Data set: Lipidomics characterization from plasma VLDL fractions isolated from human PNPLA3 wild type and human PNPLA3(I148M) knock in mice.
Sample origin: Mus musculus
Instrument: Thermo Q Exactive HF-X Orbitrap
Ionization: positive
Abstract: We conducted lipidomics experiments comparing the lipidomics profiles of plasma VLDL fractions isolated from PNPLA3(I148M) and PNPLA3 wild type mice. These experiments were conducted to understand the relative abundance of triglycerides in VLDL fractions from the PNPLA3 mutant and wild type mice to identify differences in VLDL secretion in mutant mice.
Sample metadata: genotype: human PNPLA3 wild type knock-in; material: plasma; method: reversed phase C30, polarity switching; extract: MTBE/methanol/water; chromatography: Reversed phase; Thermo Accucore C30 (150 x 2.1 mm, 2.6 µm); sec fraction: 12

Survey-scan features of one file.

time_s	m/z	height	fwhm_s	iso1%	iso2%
1440	257.1360	1.7e5	39	-	-
1440	477.4786	1.6e5	10	-	-
1440	743.6774	1.4e5	14	-	-
1440	691.6125	1.2e5	6	-	-
1440	381.3401	1.2e5	4	-	-
1440	269.0646	3.5e5	240	-	-
1440	360.3236	2.7e5	124	-	-
1440	815.7176	2.0e5	19	-	-
1440	233.1010	1.8e5	17	-	-
1440	228.1456	1.7e5	24	-	-
1440	302.2338	1.2e5	9	-	-
1441	341.1569	1.9e5	91	-	-
1441	775.6951	1.6e5	11	-	-
1441	600.4688	1.4e5	27	-	-
1441	499.4042	1.3e5	6	-	-
1443	232.1655	1.7e5	16	-	-
1444	267.1435	1.9e5	27	-	-
1444	378.3212	1.8e5	32	-	-
1445	331.2092	2.8e5	132	-	-
1445	341.1935	2.0e5	32	-	-
1445	252.1087	1.7e5	5	-	-
1445	270.1560	1.7e5	10	-	-
1445	276.1567	1.7e5	9	-	-
1445	740.7014	1.7e5	27	-	-
1445	235.1916	1.3e5	5	-	-
1446	257.1725	1.2e5	10	-	-
1447	278.1601	1.8e5	144	-	-
1447	453.3984	1.7e5	15	-	-
1447	329.1571	1.7e5	44	-	-
1447	549.5381	1.5e5	9	-	-
1447	288.1301	1.5e5	12	-	-
1447	1000.9019	1.4e5	9	-	-
1447	273.1312	1.4e5	19	-	-
1447	230.1014	1.3e5	7	-	-
1447	549.4818	1.2e5	9	-	-
1447	413.3238	1.8e5	37	-	-
1447	252.1812	1.7e5	26	-	-
1447	706.5948	1.5e5	6	-	-
1447	242.1248	1.2e5	10	-	-
1447	368.3158	1.1e5	10	-	-
1448	213.1097	4.4e5	153	-	-
1448	965.0360	1.3e5	8	-	-
1448	249.0959	1.2e5	7	-	-
1449	740.5776	2.6e5	140	-	-
1449	270.1424	2.3e5	147	-	-
1449	408.3323	1.8e5	106	-	-
1449	272.1857	1.7e5	37	-	-
1450	573.9009	1.9e5	13	-	-
1450	229.1048	1.8e5	50	-	-
1450	409.3719	1.5e5	8	-	-
1450	798.7205	1.2e5	8	-	-
1450	222.1713	1.2e5	5	-	-
1451	1099.0930	2.1e5	74	-	-
1451	254.1610	1.8e5	35	-	-
1451	407.3348	1.6e5	31	-	-
1451	293.1720	1.6e5	19	-	-
1451	264.1811	1.5e5	14	-	-
1451	1021.0993	1.5e5	11	-	-
1451	725.6875	1.3e5	17	-	-
1451	257.0704	1.3e5	10	-	-
1452	743.6782	1.6e5	6	-	-
1452	801.4951	1.3e5	9	-	-
1452	584.4737	1.2e5	6	-	-
1453	430.3640	1.5e5	9	-	-
1453	276.1569	1.4e5	14	-	-
1453	1049.1306	1.4e5	15	-	-
1454	207.0852	4.0e5	147	-	-
1454	263.0815	2.0e5	80	-	-
1454	305.1573	1.7e5	9	-	-
1454	213.1710	1.5e5	7	-	-
1454	369.2613	1.2e5	10	-	-
1454	420.3320	1.7e5	46	-	-
1454	332.1489	1.6e5	19	-	-
1454	365.1549	1.4e5	11	-	-
1455	279.1576	1.9e5	70	-	-
1455	258.1561	1.7e5	86	-	-
1455	432.2807	1.6e5	16	-	-
1455	311.2079	1.3e5	15	-	-
1455	336.2018	1.2e5	17	-	-
1456	212.1758	1.6e5	37	-	-
1456	252.1452	1.4e5	45	-	-
1457	217.1198	1.6e5	14	-	-
1457	419.3150	1.4e5	6	-	-
1457	815.7172	1.4e5	7	-	-
1457	281.1723	1.3e5	13	-	-
1458	341.2298	1.8e5	39	-	-
1458	240.1531	1.5e5	18	-	-
1458	245.1608	1.5e5	17	-	-
1458	354.2851	1.4e5	14	-	-
1458	329.2447	1.2e5	17	-	-
1459	204.1241	1.8e5	73	-	-
1459	224.7811	1.7e5	45	-	-
1459	533.5411	1.5e5	33	-	-
1459	321.1665	1.5e5	17	-	-
1459	429.3189	1.5e5	49	-	-
1459	218.1082	1.3e5	23	-	-
1459	257.1724	1.2e5	8	-	-
1460	202.1438	2.3e5	120	-	-
1460	214.1802	1.8e5	77	-	-
1460	378.3212	1.7e5	15	-	-
